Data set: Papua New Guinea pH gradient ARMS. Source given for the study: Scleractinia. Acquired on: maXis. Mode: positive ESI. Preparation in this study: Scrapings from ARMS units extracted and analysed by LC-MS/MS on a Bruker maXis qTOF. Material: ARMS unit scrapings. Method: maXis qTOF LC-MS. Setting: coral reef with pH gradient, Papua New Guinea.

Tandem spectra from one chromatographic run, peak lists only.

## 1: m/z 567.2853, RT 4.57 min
peaks <- data.frame(mz = c(124.0391, 143.0878, 147.1202, 184.0755, 185.1274, 203.1359, 221.1151, 226.9477, 241.9943, 245.1750, 255.1626, 258.0798, 259.0814, 267.1585, 285.0672, 288.9243, 290.9236, 325.1309, 333.1174, 345.2418, 374.1645, 400.1712, 407.2462, 409.2717, 418.1449, 422.1959, 424.7843, 437.8784, 441.2332, 442.2580, 469.2079, 480.1539, 503.1871, 523.1359, 565.4741, 567.2794),
  intensity = c(7, 7, 8, 7, 6, 6, 8, 6, 7, 7, 8, 8, 6, 9, 6, 7, 7, 7, 8, 7, 8, 7, 17, 6, 7, 8, 7, 9, 10, 9, 12, 7, 7, 7, 7, 100))

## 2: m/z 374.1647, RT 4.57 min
peaks <- data.frame(mz = c(119.0693, 125.0830, 158.0636, 163.0745, 172.0807, 173.0741, 178.0263, 181.0852, 182.0291, 187.0659, 201.1015, 210.0930, 212.1081, 221.0648, 224.0778, 233.0280, 235.0889, 237.0273, 237.0848, 244.0962, 245.0874, 246.0867, 251.1001, 252.0931, 254.0924, 258.0990, 265.2038, 275.1152, 289.0596, 293.0473, 295.0866, 312.0448, 320.0800, 325.1231, 329.1318, 365.1654),
  intensity = c(16, 12, 12, 10, 22, 10, 10, 22, 10, 11, 10, 10, 14, 12, 16, 10, 10, 10, 20, 100, 11, 11, 10, 29, 10, 11, 11, 11, 10, 15, 12, 11, 12, 29, 11, 10))

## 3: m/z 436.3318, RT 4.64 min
peaks <- data.frame(mz = c(136.9178, 141.1607, 161.1354, 163.0306, 193.0933, 200.9511, 205.0229, 230.9155, 232.9311, 239.1010, 247.0535, 249.9178, 253.1373, 255.1488, 264.1439, 265.0504, 267.1314, 271.9049, 272.0854, 277.1082, 281.1214, 283.1974, 286.9205, 292.0913, 296.9070, 301.9833, 307.1515, 317.1124, 319.0575, 324.2438, 329.0385, 347.1585, 371.1700, 391.1201, 421.1519, 436.3260),
  intensity = c(8, 12, 14, 15, 10, 16, 13, 11, 12, 12, 11, 8, 10, 12, 14, 13, 9, 8, 15, 14, 8, 11, 14, 14, 16, 14, 8, 10, 14, 12, 13, 16, 10, 14, 10, 100))

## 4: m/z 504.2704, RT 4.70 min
peaks <- data.frame(mz = c(125.0628, 127.1121, 135.0800, 149.0915, 160.0060, 173.0399, 181.1331, 220.9432, 227.0728, 241.1433, 270.8663, 271.0858, 279.0970, 280.1620, 284.1267, 286.1465, 286.2205, 302.8840, 303.0954, 338.2400, 342.1494, 346.8444, 349.1983, 350.0691, 373.2367, 392.2043, 407.2203, 437.2533, 465.6925, 466.3025, 476.1874, 484.3083, 487.2581, 502.3429, 502.4598, 504.2639),
  intensity = c(12, 10, 10, 13, 16, 13, 19, 20, 11, 10, 13, 20, 15, 11, 13, 15, 10, 12, 14, 10, 11, 10, 10, 15, 12, 11, 11, 16, 13, 12, 13, 15, 16, 15, 21, 100))

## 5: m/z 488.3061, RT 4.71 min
peaks <- data.frame(mz = c(113.0573, 119.0841, 121.0972, 175.1193, 195.0009, 211.1553, 225.1725, 229.9973, 235.1112, 256.9740, 286.1359, 297.1508, 303.9582, 343.0071, 349.1308, 351.2276, 351.9291, 358.2521, 371.1167, 379.1730, 385.8954, 390.0664, 395.1376, 395.2603, 405.0899, 413.2698, 413.9664, 414.2985, 420.0300, 431.2810, 438.9939, 442.2985, 452.2590, 470.2836, 470.3848, 481.8143),
  intensity = c(37, 29, 34, 38, 25, 38, 28, 25, 38, 32, 31, 35, 37, 36, 27, 30, 38, 32, 34, 30, 34, 34, 35, 32, 32, 100, 25, 38, 31, 25, 27, 27, 38, 96, 29, 25))

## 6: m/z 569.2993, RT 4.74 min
peaks <- data.frame(mz = c(95.0096, 153.1280, 155.1070, 170.9230, 180.1458, 184.0712, 221.1115, 244.0816, 245.0029, 269.1327, 269.1849, 271.0821, 300.1914, 311.6889, 319.1895, 319.2357, 329.0461, 337.0217, 349.1717, 355.0948, 375.2305, 377.1490, 392.1170, 400.7953, 414.9226, 415.1902, 434.1577, 457.1947, 462.1937, 471.2202, 471.2701, 473.6537, 554.9116, 566.9120, 567.2794, 569.2922),
  intensity = c(6, 4, 4, 5, 5, 7, 6, 5, 6, 4, 6, 5, 4, 4, 5, 4, 4, 4, 6, 4, 5, 4, 5, 4, 5, 5, 5, 6, 4, 7, 4, 6, 5, 4, 14, 100))

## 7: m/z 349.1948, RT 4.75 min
peaks <- data.frame(mz = c(110.0055, 112.9896, 117.0018, 117.0664, 117.9964, 119.0885, 131.0849, 133.1001, 156.0379, 158.9978, 162.9597, 175.0667, 183.0126, 185.8859, 189.0769, 193.1212, 198.0448, 200.0563, 201.1263, 206.9369, 209.0437, 220.9230, 235.0614, 252.9065, 254.1424, 283.1207, 289.1467, 291.8434, 302.2570, 304.7568, 313.0713, 314.8275, 337.9248),
  intensity = c(55, 96, 75, 67, 54, 74, 61, 62, 48, 81, 58, 75, 61, 77, 71, 42, 78, 93, 35, 70, 58, 17, 65, 71, 75, 65, 48, 100, 64, 23, 42, 42, 39))

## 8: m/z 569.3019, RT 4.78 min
peaks <- data.frame(mz = c(104.1072, 109.0662, 129.0672, 135.0036, 183.0640, 184.0745, 185.0757, 217.1053, 235.0566, 235.1360, 244.1037, 251.0713, 259.0698, 293.2190, 344.2066, 368.9086, 409.2549, 413.1535, 434.9175, 434.9465, 439.5326, 452.0375, 457.2079, 469.2165, 471.2132, 472.1396, 472.2160, 481.2777, 497.9942, 499.2030, 552.3274, 563.1376, 566.2306, 566.3021, 566.4058, 567.2773),
  intensity = c(77, 27, 26, 30, 28, 100, 42, 41, 27, 27, 57, 40, 40, 35, 35, 38, 30, 33, 27, 27, 30, 36, 28, 38, 27, 26, 44, 33, 37, 30, 27, 28, 33, 53, 27, 70))

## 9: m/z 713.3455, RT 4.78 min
peaks <- data.frame(mz = c(145.0992, 245.9417, 266.1441, 267.0377, 271.1677, 273.0554, 273.2067, 273.2297, 278.2198, 288.9352, 309.1611, 341.1487, 351.2542, 353.0842, 365.1565, 366.1573, 369.2486, 369.2792, 370.2589, 400.2382, 425.2431, 435.2205, 437.2782, 476.9650, 499.9547, 521.8976, 531.3057, 551.1494, 551.2615, 577.0510, 588.1573, 629.2150, 710.3260, 711.1100, 711.3160, 713.3374),
  intensity = c(17, 14, 16, 12, 11, 10, 12, 10, 12, 11, 20, 12, 12, 16, 12, 11, 13, 11, 20, 13, 12, 11, 11, 10, 10, 12, 11, 11, 27, 11, 12, 11, 10, 13, 16, 100))

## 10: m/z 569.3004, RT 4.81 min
peaks <- data.frame(mz = c(105.1080, 125.0050, 158.9655, 175.1066, 184.0776, 210.0697, 228.1453, 267.1030, 276.2550, 277.1588, 279.1508, 281.1824, 287.1305, 299.2101, 319.2221, 351.1649, 357.1425, 363.0377, 381.1762, 391.2395, 407.2507, 423.1693, 446.1459, 453.5370, 455.1958, 457.2112, 462.2546, 464.1350, 472.2091, 472.2740, 523.3585, 535.2764, 549.2684, 566.3589, 567.2776, 569.2921),
  intensity = c(5, 5, 5, 5, 9, 6, 7, 4, 5, 4, 6, 5, 5, 5, 5, 5, 5, 4, 6, 6, 6, 6, 5, 6, 4, 6, 4, 4, 4, 5, 5, 4, 6, 6, 9, 100))

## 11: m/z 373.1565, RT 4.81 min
peaks <- data.frame(mz = c(109.1058, 125.0940, 134.0688, 135.0431, 156.0332, 165.1727, 179.0659, 183.0346, 185.0894, 187.1393, 192.0775, 203.0195, 206.0765, 211.0948, 213.0979, 220.1030, 223.0784, 228.0544, 230.0793, 241.1032, 242.0838, 250.0854, 251.0846, 255.0560, 257.0798, 258.0903, 261.0744, 271.1220, 275.0555, 277.0892, 278.1271, 283.1158, 292.1268, 318.8880, 348.9977, 364.1382),
  intensity = c(14, 31, 15, 15, 16, 20, 15, 20, 15, 16, 19, 14, 16, 19, 14, 29, 14, 19, 16, 14, 18, 16, 25, 15, 16, 31, 18, 15, 16, 16, 14, 17, 100, 16, 15, 19))

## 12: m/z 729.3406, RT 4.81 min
peaks <- data.frame(mz = c(226.9654, 274.0530, 301.2136, 304.8926, 310.1875, 325.1019, 438.8030, 439.2242, 441.2997, 447.8164, 454.8519, 487.1816, 489.9046, 492.3348, 500.3156, 509.1328, 524.4974, 524.8256, 539.8453, 540.8862, 547.9073, 551.2573, 563.2372, 565.2086, 567.2876, 581.3191, 585.2605, 590.9315, 628.9819, 658.5803, 669.3033, 691.1816, 713.2257, 725.3849, 727.3051, 727.3535),
  intensity = c(94, 60, 43, 73, 80, 69, 54, 47, 66, 44, 53, 47, 41, 59, 46, 39, 37, 36, 54, 100, 59, 33, 59, 44, 53, 46, 51, 66, 33, 47, 47, 33, 60, 49, 46, 61))

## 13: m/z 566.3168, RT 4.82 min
peaks <- data.frame(mz = c(97.0302, 109.0975, 121.0296, 133.1004, 184.0729, 201.0703, 219.0629, 220.9344, 226.9564, 231.0191, 244.0884, 250.1828, 252.0816, 258.0988, 261.1002, 269.1528, 278.8844, 302.0915, 327.1541, 341.1931, 351.2508, 363.9180, 367.1675, 398.9694, 413.2711, 427.1334, 431.1862, 433.0894, 445.0872, 450.7947, 451.8940, 452.0252, 453.1642, 457.2150, 458.8463, 549.2218),
  intensity = c(34, 28, 39, 40, 100, 34, 41, 31, 29, 45, 51, 28, 31, 46, 47, 31, 36, 32, 38, 30, 28, 34, 34, 36, 33, 32, 29, 31, 37, 32, 35, 37, 28, 30, 30, 28))

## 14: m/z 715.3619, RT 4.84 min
peaks <- data.frame(mz = c(173.1107, 217.1905, 221.1593, 249.1075, 309.0529, 353.0359, 366.8587, 374.9306, 376.9758, 387.0504, 408.1006, 410.9803, 419.0648, 421.9011, 442.1781, 467.9674, 470.9860, 475.2457, 486.2991, 494.2001, 509.1642, 533.6437, 535.1850, 540.2430, 550.9629, 551.1124, 553.0530, 572.3329, 580.1728, 580.2495, 585.7517, 594.9053, 595.3229, 668.8142, 712.3282, 713.3398),
  intensity = c(80, 53, 50, 69, 86, 53, 51, 62, 57, 50, 62, 62, 59, 73, 53, 49, 68, 50, 49, 69, 68, 82, 45, 46, 51, 45, 45, 45, 62, 82, 54, 46, 57, 51, 100, 96))

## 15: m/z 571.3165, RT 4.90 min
peaks <- data.frame(mz = c(107.9881, 120.0833, 145.0980, 165.0499, 173.0766, 242.1054, 245.1213, 258.1562, 269.1280, 271.1579, 279.1235, 281.2189, 286.9752, 287.1358, 288.1398, 294.1433, 297.0656, 303.1161, 305.1437, 333.0987, 361.0456, 362.9503, 371.8269, 386.2362, 392.2437, 393.0285, 439.1197, 454.7413, 457.1977, 471.2076, 487.1769, 501.3264, 513.2317, 553.2540, 569.2907, 569.4984),
  intensity = c(31, 35, 25, 32, 27, 27, 25, 24, 43, 24, 26, 23, 32, 62, 30, 33, 46, 24, 100, 27, 27, 23, 31, 23, 23, 26, 24, 27, 42, 42, 24, 23, 23, 24, 51, 24))

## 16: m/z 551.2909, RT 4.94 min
peaks <- data.frame(mz = c(109.1057, 135.1170, 136.1205, 145.0488, 152.9509, 162.0972, 169.0989, 170.0293, 184.0726, 197.1163, 203.1611, 211.1148, 219.1334, 223.1436, 236.1411, 239.1385, 252.2047, 269.1265, 269.1740, 273.0356, 275.0949, 301.8976, 336.3685, 339.2949, 351.2490, 351.2952, 369.2792, 372.2107, 387.1989, 414.2626, 418.0465, 429.0149, 447.8918, 459.7203, 535.3595, 549.2700),
  intensity = c(27, 28, 25, 23, 23, 23, 23, 23, 100, 32, 23, 27, 23, 28, 26, 26, 30, 25, 29, 23, 31, 28, 24, 31, 32, 28, 23, 25, 23, 22, 26, 24, 24, 31, 24, 46))

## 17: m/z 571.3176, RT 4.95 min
peaks <- data.frame(mz = c(104.1064, 148.0677, 188.0332, 219.1425, 258.1039, 261.0774, 283.1914, 293.1747, 295.0998, 298.1298, 299.1134, 305.1326, 314.0550, 321.1235, 324.1872, 329.1331, 334.1711, 341.1891, 344.1253, 348.1762, 367.8654, 380.2672, 391.2313, 421.3613, 445.4270, 457.2153, 471.2115, 475.2713, 493.1517, 493.3196, 499.2074, 540.3444, 554.3723, 569.2703, 569.3124, 571.3113),
  intensity = c(11, 8, 8, 11, 8, 10, 8, 14, 8, 8, 10, 8, 8, 11, 8, 10, 9, 8, 8, 9, 8, 7, 8, 10, 8, 14, 8, 8, 7, 9, 8, 8, 8, 10, 14, 100))

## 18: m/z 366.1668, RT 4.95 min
peaks <- data.frame(mz = c(107.0882, 115.0789, 123.1207, 133.0682, 135.0036, 137.1325, 147.1151, 148.9579, 149.0988, 173.0111, 177.0104, 177.1640, 189.1538, 194.9345, 198.1487, 207.9634, 210.8809, 219.0215, 227.9708, 231.2095, 235.1726, 245.1340, 247.1323, 249.1450, 269.1314, 273.0817, 279.0204, 280.0686, 284.1323, 285.1373, 291.1201, 292.9124, 311.0607, 311.1801, 333.2076, 349.0866),
  intensity = c(48, 39, 38, 40, 45, 38, 40, 50, 38, 41, 45, 36, 43, 48, 50, 40, 48, 41, 37, 100, 44, 46, 38, 41, 50, 38, 55, 51, 37, 43, 39, 42, 41, 48, 39, 41))

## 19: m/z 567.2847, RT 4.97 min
peaks <- data.frame(mz = c(104.1024, 127.0358, 140.1060, 158.9629, 173.0661, 183.0049, 212.9845, 249.1483, 256.1519, 261.0486, 262.9299, 265.8618, 270.1953, 279.1668, 299.8781, 301.2065, 312.2519, 318.0816, 351.2169, 353.1965, 360.2557, 361.8743, 375.1501, 387.1796, 391.1763, 394.2605, 397.1387, 427.0715, 434.1460, 446.0911, 469.1950, 469.2382, 493.2579, 501.9550, 565.2631, 567.2806),
  intensity = c(16, 13, 17, 14, 20, 15, 24, 14, 17, 14, 19, 14, 16, 15, 17, 15, 16, 19, 14, 16, 23, 24, 14, 14, 17, 14, 14, 15, 15, 14, 18, 19, 14, 16, 16, 100))

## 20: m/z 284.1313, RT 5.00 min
peaks <- data.frame(mz = c(91.0517, 93.0743, 95.0844, 98.9738, 103.0530, 105.0676, 110.9740, 112.9890, 117.0771, 119.0832, 124.9878, 129.0670, 131.0011, 132.0139, 133.0999, 134.1031, 143.0845, 147.0267, 156.0371, 158.1006, 158.9948, 159.1173, 173.0160, 173.1331, 177.0051, 179.1054, 184.0928, 185.0086, 191.1521, 197.0154, 199.0257, 203.0189, 216.9759, 220.0296, 235.0654, 275.2000),
  intensity = c(18, 20, 16, 100, 16, 25, 20, 83, 17, 31, 30, 26, 34, 29, 45, 21, 18, 16, 35, 16, 96, 17, 32, 24, 35, 17, 38, 21, 17, 17, 23, 33, 17, 18, 17, 18))

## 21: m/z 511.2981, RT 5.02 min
peaks <- data.frame(mz = c(83.0031, 119.0835, 121.0665, 127.0352, 129.0670, 131.0859, 141.0698, 145.1021, 147.1131, 155.0822, 155.1169, 159.1149, 161.0957, 161.1302, 169.1039, 171.1143, 173.1316, 173.1627, 174.1331, 175.1086, 177.1280, 183.1158, 185.1361, 197.1252, 197.1495, 199.1611, 215.1797, 219.1391, 229.1909, 239.1787, 257.1886, 258.1895, 258.2357, 265.1900, 295.2020, 349.2327),
  intensity = c(18, 48, 18, 17, 43, 23, 20, 38, 31, 36, 16, 62, 17, 25, 18, 66, 52, 16, 23, 17, 18, 57, 22, 22, 17, 20, 31, 17, 43, 42, 100, 27, 18, 20, 16, 100))

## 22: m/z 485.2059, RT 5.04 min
peaks <- data.frame(mz = c(92.8571, 195.0637, 196.0675, 209.0793, 210.0831, 213.0721, 214.0763, 220.0922, 231.8700, 255.0881, 267.8614, 280.0456, 281.0966, 295.1164, 295.9931, 296.1241, 299.1101, 299.1929, 300.1070, 301.1068, 321.8982, 342.9526, 345.1085, 347.0077, 363.1174, 365.1910, 381.1490, 381.8177, 382.1564, 383.2072, 385.1500, 386.1442, 404.1380, 433.2303, 449.1635, 485.1989),
  intensity = c(6, 27, 7, 31, 7, 28, 9, 7, 7, 7, 7, 7, 17, 100, 6, 10, 69, 6, 13, 7, 6, 8, 8, 6, 6, 6, 93, 6, 11, 7, 26, 10, 6, 6, 8, 87))

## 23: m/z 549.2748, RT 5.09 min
peaks <- data.frame(mz = c(107.0470, 131.0873, 133.0956, 148.0556, 155.0625, 159.0782, 173.0738, 184.0755, 212.1341, 213.0674, 227.1151, 233.1107, 241.2018, 266.0952, 268.1575, 276.1322, 283.1176, 305.0872, 312.9413, 315.1880, 348.1537, 363.1889, 364.1833, 367.1937, 373.0518, 380.0846, 387.2199, 392.2276, 409.0011, 424.2133, 437.1780, 455.1102, 489.8070, 498.4914, 508.4004, 549.2673),
  intensity = c(5, 4, 5, 5, 6, 6, 5, 6, 5, 8, 5, 5, 5, 5, 6, 5, 6, 5, 4, 5, 5, 6, 5, 5, 5, 5, 6, 5, 4, 5, 4, 5, 5, 6, 4, 100))

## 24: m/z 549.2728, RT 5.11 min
peaks <- data.frame(mz = c(151.1079, 155.0625, 168.1039, 171.1157, 197.0435, 237.0777, 248.0999, 259.1930, 269.1851, 276.1950, 279.1965, 281.0618, 297.1064, 324.1225, 334.1635, 362.9272, 363.2192, 375.8902, 379.1811, 387.2148, 388.2214, 389.1474, 395.3080, 397.0114, 425.2059, 428.8415, 436.1674, 451.3266, 452.1896, 473.2253, 489.1729, 490.3092, 496.6712, 507.2387, 521.2427, 547.2545),
  intensity = c(65, 75, 76, 68, 63, 60, 60, 68, 59, 69, 65, 100, 84, 63, 66, 65, 99, 62, 99, 71, 68, 84, 71, 66, 60, 60, 81, 62, 63, 82, 63, 79, 75, 66, 65, 74))

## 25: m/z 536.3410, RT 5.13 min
peaks <- data.frame(mz = c(54.0460, 99.0796, 104.1055, 105.1096, 137.0422, 184.0733, 185.0745, 198.9281, 205.0688, 255.2068, 259.1129, 273.2262, 278.0868, 279.2425, 283.1945, 308.9195, 318.9211, 319.2501, 331.0384, 347.3223, 373.1825, 381.2063, 389.2809, 397.0787, 400.9509, 402.2032, 403.0058, 409.1902, 447.2726, 459.1867, 459.8522, 500.3267, 501.2769, 518.3278, 519.3240, 520.4024),
  intensity = c(5, 6, 35, 7, 6, 100, 17, 6, 6, 6, 6, 5, 7, 8, 6, 6, 6, 5, 6, 5, 6, 5, 6, 6, 6, 6, 6, 5, 6, 8, 5, 10, 5, 29, 10, 5))

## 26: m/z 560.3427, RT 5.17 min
peaks <- data.frame(mz = c(97.0653, 104.1058, 105.1079, 124.9962, 143.0471, 173.0424, 175.1538, 184.0728, 185.0782, 186.0721, 240.0958, 258.0984, 259.1963, 275.1983, 281.1286, 288.9171, 293.1269, 303.2238, 309.1330, 316.1994, 335.1831, 349.1639, 377.2537, 379.1889, 385.1689, 435.1415, 459.2166, 468.0358, 483.2574, 499.2350, 500.2260, 515.2759, 540.3528, 541.3485, 542.3181, 543.3143),
  intensity = c(4, 22, 14, 6, 5, 4, 4, 100, 8, 4, 4, 4, 5, 6, 4, 8, 6, 4, 4, 4, 4, 4, 9, 5, 5, 4, 4, 5, 6, 7, 8, 5, 4, 6, 11, 5))

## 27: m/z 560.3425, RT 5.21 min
peaks <- data.frame(mz = c(104.1061, 122.1022, 125.0001, 135.1189, 160.1188, 175.9576, 184.0715, 185.0751, 201.1599, 240.1021, 258.1125, 267.2126, 271.1833, 274.9171, 277.2041, 280.2210, 285.0894, 288.9119, 302.0766, 303.2260, 331.9291, 337.1344, 357.0659, 377.2643, 381.1942, 383.6500, 401.0177, 425.0736, 442.1136, 471.2996, 490.6563, 495.1544, 500.3360, 524.3134, 542.3196, 558.2443),
  intensity = c(33, 5, 5, 5, 4, 4, 100, 15, 4, 4, 5, 4, 5, 5, 5, 4, 4, 4, 4, 4, 4, 4, 5, 4, 4, 5, 5, 6, 5, 5, 5, 4, 4, 5, 21, 4))

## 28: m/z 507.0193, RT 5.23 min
peaks <- data.frame(mz = c(95.0816, 107.9654, 108.0807, 136.0766, 137.1257, 144.0488, 147.0549, 180.0328, 181.0424, 182.0236, 187.0930, 191.0611, 201.1156, 213.0544, 216.0089, 217.0202, 217.8363, 218.0074, 219.0062, 220.0041, 223.1082, 239.0157, 265.0254, 274.1355, 281.1057, 281.1725, 284.1840, 304.1082, 305.0843, 321.1453, 327.1072, 335.9675, 344.0556, 467.2375, 473.0487, 499.0968),
  intensity = c(8, 9, 9, 9, 8, 8, 8, 38, 8, 10, 9, 8, 11, 8, 100, 20, 10, 77, 9, 27, 9, 8, 9, 9, 8, 8, 9, 9, 10, 10, 9, 8, 10, 11, 8, 8))

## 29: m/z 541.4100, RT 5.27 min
peaks <- data.frame(mz = c(127.0516, 153.0963, 155.0535, 163.1136, 187.0685, 197.0978, 197.1980, 205.1034, 205.1889, 226.1386, 229.1266, 230.1293, 236.1469, 259.0364, 281.2586, 282.2604, 283.2639, 339.8196, 375.2830, 393.2979, 395.4863, 404.4952, 407.3078, 408.3096, 433.3276, 449.3072, 459.3337, 460.3419, 477.3528, 478.3578, 479.3581, 509.3813, 510.3788, 511.3601, 511.3876, 527.7111),
  intensity = c(12, 7, 11, 11, 8, 14, 27, 7, 7, 7, 28, 10, 8, 7, 100, 41, 12, 7, 14, 14, 13, 7, 27, 8, 8, 9, 34, 17, 30, 12, 7, 30, 11, 9, 10, 7))

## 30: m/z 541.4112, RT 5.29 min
peaks <- data.frame(mz = c(119.0813, 121.0607, 122.0698, 123.0789, 123.1165, 127.0540, 135.0802, 145.0970, 155.0510, 185.1004, 197.0972, 229.1260, 229.2080, 239.0718, 281.2583, 282.2635, 338.8851, 349.2492, 350.8819, 357.1955, 406.2353, 407.3078, 447.7242, 452.1273, 459.3383, 460.3367, 476.8920, 477.3520, 478.3578, 478.5798, 483.2673, 491.3756, 505.2384, 509.3736, 510.3730, 533.0927),
  intensity = c(5, 5, 5, 5, 7, 6, 5, 6, 9, 5, 10, 10, 6, 5, 100, 26, 5, 5, 5, 6, 6, 8, 7, 7, 25, 9, 5, 27, 13, 5, 5, 6, 6, 16, 6, 5))

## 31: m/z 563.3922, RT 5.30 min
peaks <- data.frame(mz = c(104.1107, 158.9632, 163.1432, 171.1187, 179.1114, 184.0688, 185.0773, 221.1507, 231.0890, 243.0233, 252.1767, 275.2010, 301.1103, 319.1549, 327.0645, 331.1263, 332.9795, 348.8642, 359.1202, 362.9016, 367.2519, 368.9205, 386.1234, 400.8683, 405.2074, 418.1938, 452.1865, 473.1917, 491.2187, 495.2763, 506.3305, 507.1414, 542.3643, 544.3376, 561.2935, 563.3874),
  intensity = c(15, 12, 13, 15, 14, 26, 20, 11, 11, 18, 23, 12, 15, 15, 12, 12, 12, 17, 16, 18, 11, 11, 11, 15, 13, 11, 15, 15, 13, 11, 11, 15, 16, 15, 14, 100))

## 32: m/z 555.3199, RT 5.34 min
peaks <- data.frame(mz = c(117.0712, 120.0880, 173.0770, 182.0857, 184.0730, 185.0410, 217.0795, 223.0878, 238.9299, 241.0357, 243.1445, 273.1417, 281.2630, 285.1448, 288.1436, 357.1770, 376.9109, 377.1543, 379.1242, 381.1847, 391.2454, 393.2590, 409.2560, 414.2394, 433.1689, 487.2441, 518.1140, 535.2982, 537.2830, 538.3674, 538.3828, 539.3563, 540.3088, 542.3138, 553.2918, 555.3138),
  intensity = c(5, 5, 4, 4, 4, 5, 4, 5, 6, 4, 4, 4, 4, 4, 5, 4, 4, 4, 4, 4, 4, 4, 4, 4, 4, 4, 5, 5, 4, 5, 5, 4, 4, 5, 10, 100))

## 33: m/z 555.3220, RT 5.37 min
peaks <- data.frame(mz = c(104.1070, 129.0702, 134.9998, 149.0268, 158.9663, 159.1144, 173.0016, 222.9399, 247.1338, 284.9071, 287.1252, 293.0231, 305.0336, 339.1943, 350.9131, 378.8116, 379.1758, 385.2339, 388.1848, 389.2697, 390.8676, 391.2632, 393.2635, 395.2711, 403.1724, 436.3241, 464.0345, 476.2335, 491.1589, 511.2662, 523.2474, 535.3120, 537.3016, 538.3711, 553.2944, 555.3157),
  intensity = c(4, 5, 4, 4, 4, 7, 5, 4, 5, 5, 4, 5, 5, 5, 5, 6, 4, 5, 4, 4, 5, 5, 4, 5, 6, 5, 4, 5, 6, 7, 6, 5, 8, 11, 18, 100))

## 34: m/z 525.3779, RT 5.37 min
peaks <- data.frame(mz = c(117.0716, 119.0856, 138.0438, 145.1024, 147.1160, 160.0799, 161.0950, 177.0734, 183.1841, 188.9168, 193.1255, 210.1430, 226.9516, 227.1112, 231.0475, 241.1755, 262.1606, 267.2451, 304.8945, 324.1569, 329.1459, 357.0954, 377.2638, 403.2747, 405.2771, 409.2871, 409.3258, 423.1265, 435.3116, 461.3232, 462.3282, 463.3260, 475.3392, 493.3434, 494.3463, 495.3714),
  intensity = c(10, 16, 11, 8, 8, 9, 10, 10, 25, 9, 9, 11, 10, 11, 9, 9, 8, 100, 9, 12, 10, 10, 24, 8, 15, 10, 10, 11, 15, 80, 12, 19, 8, 10, 10, 9))

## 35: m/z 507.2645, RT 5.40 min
peaks <- data.frame(mz = c(107.9677, 109.0249, 119.0890, 135.1174, 143.0785, 175.0437, 187.7964, 200.9550, 235.1275, 251.9716, 260.9431, 263.2242, 281.2630, 289.1073, 295.1827, 314.3028, 315.0724, 315.3021, 325.1600, 347.2160, 353.1413, 362.0759, 375.2050, 376.8761, 377.2123, 378.8143, 381.2119, 385.0842, 397.2110, 423.2643, 441.2880, 487.2836, 488.2814, 489.3506, 492.1944, 505.2657),
  intensity = c(60, 62, 100, 43, 73, 75, 39, 56, 85, 40, 52, 54, 50, 50, 71, 83, 58, 39, 65, 62, 71, 45, 51, 55, 61, 39, 87, 50, 46, 69, 56, 58, 69, 62, 52, 49))

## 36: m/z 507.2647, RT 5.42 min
peaks <- data.frame(mz = c(95.0837, 107.0803, 137.1236, 158.9608, 190.0724, 220.9378, 229.1358, 244.1417, 251.0751, 254.9912, 262.2564, 265.1263, 276.1232, 278.0712, 302.9055, 305.1716, 315.1501, 357.1694, 361.9584, 373.1915, 379.1784, 380.0121, 393.1123, 395.2144, 403.8547, 404.1547, 404.8232, 407.1526, 419.0900, 436.1148, 445.1342, 447.2825, 469.7869, 470.0846, 505.2769, 505.3820),
  intensity = c(74, 43, 60, 88, 84, 58, 73, 100, 60, 70, 60, 84, 91, 68, 84, 62, 61, 62, 52, 52, 77, 57, 74, 58, 73, 44, 53, 58, 55, 69, 45, 69, 55, 48, 79, 57))

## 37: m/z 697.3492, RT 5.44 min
peaks <- data.frame(mz = c(123.0879, 135.0040, 138.0690, 183.1480, 214.9237, 262.9111, 278.2105, 288.9254, 326.0361, 351.2103, 355.1712, 387.3369, 392.2407, 413.2152, 438.8997, 455.7148, 490.1125, 494.8560, 517.7651, 535.2848, 547.8104, 553.2272, 557.8007, 578.8179, 591.2518, 629.1267, 636.2051, 641.0837, 645.3691, 649.2833, 651.2016, 690.5079, 694.3414, 695.3802, 695.4537, 695.6216),
  intensity = c(65, 86, 70, 100, 70, 96, 74, 89, 77, 74, 98, 89, 67, 74, 63, 89, 68, 74, 72, 67, 63, 81, 89, 82, 84, 79, 75, 65, 65, 77, 67, 68, 96, 88, 93, 67))

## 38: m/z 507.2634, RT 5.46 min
peaks <- data.frame(mz = c(93.0721, 159.1087, 206.1681, 210.9564, 218.9924, 220.9352, 225.0687, 235.9549, 259.0847, 262.0983, 305.1783, 308.2595, 310.2789, 319.1975, 327.1400, 331.1588, 333.1791, 337.1685, 340.2236, 344.8869, 345.1981, 346.2071, 348.9608, 349.1802, 356.0040, 363.8613, 373.1642, 394.1701, 403.2825, 404.3103, 420.8066, 445.2262, 449.2035, 490.2574, 504.3199, 505.3300),
  intensity = c(37, 36, 30, 49, 31, 50, 55, 31, 40, 43, 33, 27, 35, 48, 47, 36, 37, 36, 27, 28, 46, 38, 33, 33, 51, 30, 45, 48, 27, 48, 44, 31, 30, 27, 30, 100))

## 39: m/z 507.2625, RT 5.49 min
peaks <- data.frame(mz = c(99.0779, 110.0705, 145.0970, 173.0035, 173.0795, 185.0408, 187.1367, 216.0249, 218.0069, 227.0976, 227.1186, 248.9539, 255.0831, 259.0751, 282.1680, 286.1839, 287.0734, 307.1144, 327.2696, 332.2062, 341.2375, 347.1526, 353.1412, 367.8890, 371.0795, 379.1935, 390.2012, 397.3217, 399.1764, 437.2539, 469.4112, 504.3395, 504.3931, 505.2159, 505.3085, 505.3413),
  intensity = c(74, 48, 73, 74, 68, 52, 64, 78, 65, 56, 68, 65, 68, 88, 74, 51, 49, 57, 69, 68, 49, 52, 58, 73, 49, 61, 49, 55, 69, 49, 58, 60, 52, 53, 100, 84))

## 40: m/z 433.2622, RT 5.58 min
peaks <- data.frame(mz = c(117.0710, 121.0690, 137.0697, 149.0091, 149.1379, 167.0196, 193.0083, 197.1976, 199.0717, 205.0750, 210.8465, 226.0370, 250.7312, 250.9991, 251.1536, 255.0862, 260.8688, 265.1097, 267.0869, 267.1161, 269.0419, 273.0977, 281.2059, 282.9172, 284.1236, 301.1412, 302.9259, 311.0822, 319.1512, 321.1632, 334.1715, 345.0568, 351.1688, 365.2292, 367.2249, 417.2621),
  intensity = c(36, 47, 25, 40, 42, 34, 34, 23, 23, 29, 27, 33, 29, 23, 32, 100, 42, 26, 25, 26, 42, 29, 27, 41, 51, 30, 36, 33, 50, 29, 32, 27, 45, 31, 31, 27))
